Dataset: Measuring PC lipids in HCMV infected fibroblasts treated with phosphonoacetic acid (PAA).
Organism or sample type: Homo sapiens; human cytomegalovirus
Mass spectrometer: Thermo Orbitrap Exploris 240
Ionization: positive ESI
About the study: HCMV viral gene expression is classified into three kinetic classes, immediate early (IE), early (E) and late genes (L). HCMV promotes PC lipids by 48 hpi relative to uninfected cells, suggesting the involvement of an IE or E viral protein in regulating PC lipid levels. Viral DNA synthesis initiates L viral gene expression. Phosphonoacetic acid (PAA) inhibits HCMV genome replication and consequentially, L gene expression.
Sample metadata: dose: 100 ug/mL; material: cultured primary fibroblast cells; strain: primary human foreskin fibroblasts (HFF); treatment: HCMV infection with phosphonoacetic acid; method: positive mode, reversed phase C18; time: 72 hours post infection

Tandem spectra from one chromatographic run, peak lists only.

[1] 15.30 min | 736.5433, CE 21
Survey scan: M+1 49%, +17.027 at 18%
strong (>30%): 736.542
medium (5-30%): 551.327 607.390 663.452
weak (<5%): 276.806 358.138 458.702 508.393 570.616 644.786

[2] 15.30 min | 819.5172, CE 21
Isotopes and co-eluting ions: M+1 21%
strong (>30%): 148.091 156.175 202.065 436.173 458.535 508.853

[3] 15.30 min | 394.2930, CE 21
strong (>30%): 51.979 71.086 150.027 171.898 187.980 209.118 261.135

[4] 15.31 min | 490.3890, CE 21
strong (>30%): 63.089 64.977 88.980 100.112 102.128 164.986 246.084 351.876 445.985 480.784

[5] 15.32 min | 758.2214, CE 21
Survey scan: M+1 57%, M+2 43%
strong (>30%): 299.062 758.221
medium (5-30%): 149.045 221.085 225.044 239.095 281.052 341.017 355.070 359.028 415.036 429.087 503.107
weak (<5%): 97.996 142.119 178.864 184.074 529.092

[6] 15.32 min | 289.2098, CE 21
strong (>30%): 88.112
medium (5-30%): 53.909 75.030 84.097 98.135 113.027 157.985 206.220 206.824

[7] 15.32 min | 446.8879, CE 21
strong (>30%): 134.172 149.023 174.938 431.323

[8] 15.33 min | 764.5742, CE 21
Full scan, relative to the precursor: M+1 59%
strong (>30%): 102.128 764.574
weak (<5%): 607.392 663.454

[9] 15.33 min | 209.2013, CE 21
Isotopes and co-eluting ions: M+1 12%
strong (>30%): 209.201
weak (<5%): 149.023 167.034

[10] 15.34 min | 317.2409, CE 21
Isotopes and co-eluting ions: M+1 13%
strong (>30%): 102.128
medium (5-30%): 78.968 88.069 124.954 232.247

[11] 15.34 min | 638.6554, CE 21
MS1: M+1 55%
strong (>30%): 102.128
medium (5-30%): 69.018 73.094 103.131 160.201 161.846 308.081 435.831 456.159 460.952 474.330 566.570 573.903

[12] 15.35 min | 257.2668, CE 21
strong (>30%): 257.267
weak (<5%): 135.123 194.010 195.013 196.005

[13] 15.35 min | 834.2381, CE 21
strong (>30%): 834.239
medium (5-30%): 144.971 170.800 172.170 239.094 355.069 357.067 546.365 600.781 777.593

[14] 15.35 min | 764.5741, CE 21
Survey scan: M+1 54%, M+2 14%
strong (>30%): 102.128 103.131
medium (5-30%): 324.756 448.683

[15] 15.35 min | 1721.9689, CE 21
strong (>30%): 221.085 225.043 299.062 355.070 1721.965
medium (5-30%): 152.560 157.335 164.616 220.778 239.095 272.715 281.052 304.059 358.867 359.028 369.121 429.088 966.874 1152.745 1391.217 1504.560

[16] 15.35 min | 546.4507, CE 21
strong (>30%): 97.077 156.138 400.718
medium (5-30%): 131.874 387.896 398.186 412.719 497.985

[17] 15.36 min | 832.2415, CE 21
strong (>30%): 355.070 832.239
medium (5-30%): 221.085 239.095 281.051 284.053 299.061 359.029 429.089 429.729
weak (<5%): 143.122

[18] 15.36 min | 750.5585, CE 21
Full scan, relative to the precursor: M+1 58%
strong (>30%): 88.112 750.558
weak (<5%): 607.392 663.452

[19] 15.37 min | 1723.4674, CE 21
strong (>30%): 355.070 1723.468
medium (5-30%): 257.422 299.062 301.903 332.316 356.070 356.738 429.088 529.032 588.584 879.051 1138.894

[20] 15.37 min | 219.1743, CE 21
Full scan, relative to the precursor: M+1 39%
strong (>30%): 219.174
weak (<5%): 50.071 76.944 82.944 88.917 95.046 97.128 103.088 177.091 200.971

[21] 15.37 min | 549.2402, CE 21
strong (>30%): 159.080 214.914 230.076 369.843 413.267 470.816

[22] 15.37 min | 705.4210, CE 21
strong (>30%): 87.065 105.910 128.848 505.036 597.264

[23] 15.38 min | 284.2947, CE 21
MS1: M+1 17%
strong (>30%): 284.295
weak (<5%): 284.056

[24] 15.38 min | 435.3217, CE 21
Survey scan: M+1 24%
strong (>30%): 74.963 107.925 194.880 202.999 389.110 435.325

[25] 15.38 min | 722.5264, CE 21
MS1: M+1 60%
strong (>30%): 607.391 663.454 722.527
medium (5-30%): 202.066 495.265 551.329
weak (<5%): 115.855 161.986 162.179 169.831 221.232

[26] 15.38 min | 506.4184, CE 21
strong (>30%): 102.128 183.213 186.783 310.816 322.119 371.160 423.374

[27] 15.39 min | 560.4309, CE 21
strong (>30%): 60.013 83.940 149.971 170.154 188.152 214.113 518.451

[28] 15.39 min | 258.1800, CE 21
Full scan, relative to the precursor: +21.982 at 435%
strong (>30%): 258.179
medium (5-30%): 196.005
weak (<5%): 112.129 126.904

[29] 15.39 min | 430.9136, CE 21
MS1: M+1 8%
strong (>30%): 158.964
medium (5-30%): 60.081 64.977 430.915
weak (<5%): 131.130

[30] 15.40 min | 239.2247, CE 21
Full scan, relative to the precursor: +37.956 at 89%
strong (>30%): 102.128
medium (5-30%): 89.060 133.086

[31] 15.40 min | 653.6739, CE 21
strong (>30%): 88.112 653.674
medium (5-30%): 258.187 439.310 464.027 555.577

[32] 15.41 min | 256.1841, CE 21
strong (>30%): 256.184
weak (<5%): 88.076 125.107 157.079 194.009

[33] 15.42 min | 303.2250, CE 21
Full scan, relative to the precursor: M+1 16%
strong (>30%): 102.128
medium (5-30%): 64.966 88.112 211.059

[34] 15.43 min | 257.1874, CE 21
strong (>30%): 257.188
weak (<5%): 118.127 130.059 195.012 196.006

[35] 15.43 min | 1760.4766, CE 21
strong (>30%): 355.070 1760.474
medium (5-30%): 281.052 299.062 302.664 341.018 354.267 359.031 429.088 430.088 776.413 777.150 1195.230 1370.640 1389.147 1415.121 1495.994

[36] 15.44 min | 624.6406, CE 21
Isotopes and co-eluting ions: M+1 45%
strong (>30%): 88.112 513.257
medium (5-30%): 82.108 338.324 538.541 566.570

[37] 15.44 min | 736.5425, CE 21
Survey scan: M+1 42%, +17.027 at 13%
strong (>30%): 736.542
medium (5-30%): 551.327 607.389 663.453
weak (<5%): 262.786 386.757 495.268 537.680 574.231 600.452 603.384

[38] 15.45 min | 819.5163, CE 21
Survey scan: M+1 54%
strong (>30%): 90.060 99.851 147.919 150.843 161.924 168.212 315.154

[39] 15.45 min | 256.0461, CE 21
strong (>30%): 194.009 256.046
medium (5-30%): 125.107

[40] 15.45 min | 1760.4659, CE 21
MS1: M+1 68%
strong (>30%): 355.069 1760.471
medium (5-30%): 280.165 281.052 316.393 432.435 451.100 488.732 577.086 625.105 673.758 1253.011

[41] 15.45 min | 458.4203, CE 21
strong (>30%): 58.895 96.953 106.040 315.385

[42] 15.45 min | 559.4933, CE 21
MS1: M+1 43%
strong (>30%): 155.958 297.114 311.296 327.240 517.449

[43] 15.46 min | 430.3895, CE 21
strong (>30%): 158.964
medium (5-30%): 60.081 64.977 430.389
weak (<5%): 64.003 80.927 91.892 98.984 168.960 177.077 178.836 222.835 233.000 362.287

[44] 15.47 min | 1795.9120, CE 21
strong (>30%): 221.084 225.043 239.095 299.061 355.070
medium (5-30%): 156.257 174.538 198.399 341.019 359.029 361.117 411.730 418.832 506.917 541.016 618.684 811.715 940.789

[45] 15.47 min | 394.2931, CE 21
strong (>30%): 71.098 150.027 151.028 209.117 330.729

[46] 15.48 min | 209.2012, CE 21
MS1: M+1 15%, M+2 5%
strong (>30%): 209.201
weak (<5%): 149.023 167.034

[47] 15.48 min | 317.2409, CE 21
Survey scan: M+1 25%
strong (>30%): 102.128
medium (5-30%): 68.033 109.876

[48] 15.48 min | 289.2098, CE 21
strong (>30%): 88.112
medium (5-30%): 62.898 81.986 97.115

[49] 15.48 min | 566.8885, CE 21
strong (>30%): 71.001 158.964 170.963 281.296 282.279 282.297 283.283 299.307 300.308 310.310 311.314 327.338 328.340 430.911 556.174
medium (5-30%): 62.091 65.047 131.031

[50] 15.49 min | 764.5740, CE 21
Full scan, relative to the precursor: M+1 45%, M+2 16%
strong (>30%): 102.128 764.574
weak (<5%): 607.389 663.453

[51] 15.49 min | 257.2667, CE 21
strong (>30%): 257.267
weak (<5%): 66.991 67.089 194.010 195.012 236.285 242.932 250.932

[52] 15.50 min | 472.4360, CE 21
strong (>30%): 80.948 86.014 102.128 413.266

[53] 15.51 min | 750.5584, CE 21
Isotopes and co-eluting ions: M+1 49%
strong (>30%): 88.112 750.558
weak (<5%): 551.327 663.454

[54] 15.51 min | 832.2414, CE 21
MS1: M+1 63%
strong (>30%): 355.070 832.239
medium (5-30%): 128.103 170.190 202.087 221.085 281.052 299.062 356.150 415.038 677.883 785.024

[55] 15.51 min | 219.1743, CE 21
strong (>30%): 219.174
weak (<5%): 64.986

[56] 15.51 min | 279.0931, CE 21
strong (>30%): 149.023 167.034
medium (5-30%): 57.070 71.086 279.093

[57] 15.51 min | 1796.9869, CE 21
strong (>30%): 355.070 1796.987
medium (5-30%): 259.327 259.344 299.062 320.508 356.071 415.034 429.089 503.108 643.450 1029.616 1421.870 1446.963 1695.835

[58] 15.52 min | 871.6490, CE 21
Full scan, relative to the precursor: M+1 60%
strong (>30%): 209.201
medium (5-30%): 104.099 202.089 871.653

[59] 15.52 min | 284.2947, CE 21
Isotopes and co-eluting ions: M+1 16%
strong (>30%): 284.295
weak (<5%): 284.056

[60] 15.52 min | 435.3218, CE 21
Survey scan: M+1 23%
strong (>30%): 107.021 184.050 217.127 237.000 421.867 435.326
medium (5-30%): 123.002

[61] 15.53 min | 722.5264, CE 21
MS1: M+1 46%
strong (>30%): 607.391 663.453 722.527
medium (5-30%): 203.085 495.266 551.328
weak (<5%): 218.142 289.287 414.305 595.779 706.076

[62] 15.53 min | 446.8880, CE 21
strong (>30%): 113.085 174.938 202.066 295.746
medium (5-30%): 164.157

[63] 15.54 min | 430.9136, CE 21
strong (>30%): 158.964
medium (5-30%): 60.081 64.977 430.913
weak (<5%): 71.887 98.984 130.133 147.024 151.013 175.221 221.901 311.295
